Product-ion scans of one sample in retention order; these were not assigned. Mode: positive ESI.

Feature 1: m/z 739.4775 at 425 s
m/z	rel_int
234.107	7
274.139	7
361.209	4
504.267	4
515.307	8
516.308	5
612.360	100
613.363	30
614.367	10
625.395	5

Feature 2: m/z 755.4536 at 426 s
m/z	rel_int
331.040	52
331.209	50
381.655	56
392.253	56
628.330	100
629.335	53
646.343	67
752.466	60
753.413	49
753.454	64

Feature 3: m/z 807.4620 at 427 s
m/z	rel_int
255.122	9
283.154	9
443.229	9
548.156	11
612.359	31
739.461	100
740.460	53
741.469	9
742.491	8
807.463	9

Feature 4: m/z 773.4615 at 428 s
m/z	rel_int
268.095	7
274.138	10
383.223	11
389.271	7
538.252	6
646.346	100
647.345	43
648.353	17
659.379	7
689.916	6

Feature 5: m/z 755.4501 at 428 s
m/z	rel_int
107.085	35
274.137	41
301.179	36
345.213	41
531.279	43
628.333	100
629.323	54
630.340	48
751.469	96
753.465	68

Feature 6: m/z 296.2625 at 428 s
m/z	rel_int
104.998	9
107.056	8
109.106	10
112.049	7
117.890	8
142.085	100
143.086	13
156.133	8
223.168	12
265.146	9

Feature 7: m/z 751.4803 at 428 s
m/z	rel_int
100.111	55
224.163	34
228.101	57
233.016	34
246.109	66
276.155	85
345.216	76
345.251	41
373.213	100
628.335	76

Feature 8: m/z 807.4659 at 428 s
m/z	rel_int
189.088	6
234.111	10
243.138	8
295.123	7
612.357	10
613.366	10
670.745	7
739.455	100
740.464	22
741.465	11

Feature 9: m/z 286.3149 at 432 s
m/z	rel_int
185.804	25
189.154	22
192.025	24
205.098	23
217.074	22
219.097	22
240.920	23
284.142	24
284.284	30
284.330	100

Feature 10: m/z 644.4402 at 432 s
m/z	rel_int
131.087	10
167.085	10
318.238	70
319.241	29
342.881	9
349.175	100
350.174	21
516.221	9
605.892	13
627.366	9

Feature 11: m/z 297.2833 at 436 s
m/z	rel_int
91.055	31
101.025	31
125.133	63
128.927	28
135.117	27
142.085	100
226.952	28
228.156	31
234.187	27
279.266	36

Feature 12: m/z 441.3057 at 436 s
m/z	rel_int
116.050	87
150.036	89
248.113	78
278.122	78
291.211	91
341.254	93
363.292	85
373.133	81
393.310	100
399.235	94

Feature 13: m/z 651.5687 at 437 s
m/z	rel_int
165.128	7
337.269	100
337.311	9
338.273	27
338.318	9
350.180	8
351.160	7
405.137	8
458.238	7
649.431	12

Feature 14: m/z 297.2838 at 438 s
m/z	rel_int
95.086	47
135.113	42
139.146	46
142.085	100
204.128	41
219.094	43
258.112	41
261.252	47
273.979	39
279.266	76

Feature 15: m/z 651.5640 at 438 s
m/z	rel_int
113.042	7
216.117	8
335.907	7
336.242	10
337.269	100
338.273	30
339.266	7
340.284	7
649.339	7
649.435	7

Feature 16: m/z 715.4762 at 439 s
m/z	rel_int
105.072	28
195.152	29
242.173	40
250.137	48
255.135	28
588.359	100
589.366	69
590.373	34
595.296	35
712.415	32

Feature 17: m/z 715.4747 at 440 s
m/z	rel_int
194.123	12
226.948	9
250.140	12
333.177	9
467.798	10
588.363	100
589.365	31
601.397	11
602.386	11
604.837	9

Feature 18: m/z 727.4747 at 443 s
m/z	rel_int
163.060	15
234.105	15
385.171	18
521.785	15
600.365	51
601.359	42
614.380	100
615.374	41
629.842	16
685.506	17

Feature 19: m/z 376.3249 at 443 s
m/z	rel_int
133.061	73
144.185	100
219.097	88
249.146	73
276.230	92
293.117	81
335.185	88
342.281	79
346.169	83

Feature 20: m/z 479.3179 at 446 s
m/z	rel_int
147.091	100
163.076	72
276.853	75
279.149	77
317.288	77
364.936	80
365.145	82
437.200	74
451.273	74
477.320	75

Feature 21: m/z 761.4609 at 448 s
m/z	rel_int
268.092	12
276.155	11
286.105	10
381.184	9
383.275	9
538.253	10
648.359	100
649.367	53
650.362	13
661.385	9

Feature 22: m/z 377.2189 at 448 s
m/z	rel_int
177.116	70
183.037	76
195.122	83
227.238	76
244.888	64
272.154	70
317.204	100
318.216	79
337.036	87
375.225	79

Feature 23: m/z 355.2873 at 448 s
m/z	rel_int
258.913	64
268.055	60
280.271	65
288.926	100
302.299	64
313.288	67
315.108	64
331.307	71
353.262	45

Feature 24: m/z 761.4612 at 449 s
m/z	rel_int
123.963	10
222.154	10
268.090	25
276.161	12
385.243	16
634.345	12
647.204	10
648.362	100
649.369	60
650.362	25

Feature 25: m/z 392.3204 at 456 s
m/z	rel_int
150.087	20
192.134	21
220.165	28
221.173	100
222.177	29
236.161	30
250.176	52
290.207	31
374.303	47
375.307	24

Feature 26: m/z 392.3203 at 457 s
m/z	rel_int
136.072	17
164.104	16
220.164	20
221.173	100
222.178	36
236.158	25
250.177	55
290.208	15
374.302	53
375.303	22

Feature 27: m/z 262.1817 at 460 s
m/z	rel_int
128.954	67
142.014	67
152.939	76
164.114	74
170.114	100
193.083	97
203.934	69
217.160	78
221.057	72
247.126	78

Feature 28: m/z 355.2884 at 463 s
m/z	rel_int
173.135	18
180.140	19
194.158	16
209.148	17
215.100	16
235.118	21
288.929	18
336.302	23
339.235	19
353.301	100

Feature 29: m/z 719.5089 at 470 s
m/z	rel_int
158.965	63
184.128	92
194.115	81
226.183	76
242.172	100
339.221	79
381.264	59
484.341	70
495.339	63
685.418	66

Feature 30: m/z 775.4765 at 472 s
m/z	rel_int
145.061	20
162.050	17
226.950	17
325.182	17
381.220	21
424.222	19
648.357	100
649.368	80
674.984	20
687.801	20

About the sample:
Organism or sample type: Cyanobacteria
Acquired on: maXis
Preparation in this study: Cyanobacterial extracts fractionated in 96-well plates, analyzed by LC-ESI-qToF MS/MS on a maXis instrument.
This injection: method: LC-ESI-qToF MS/MS, maXis
Data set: Cyanobacteria
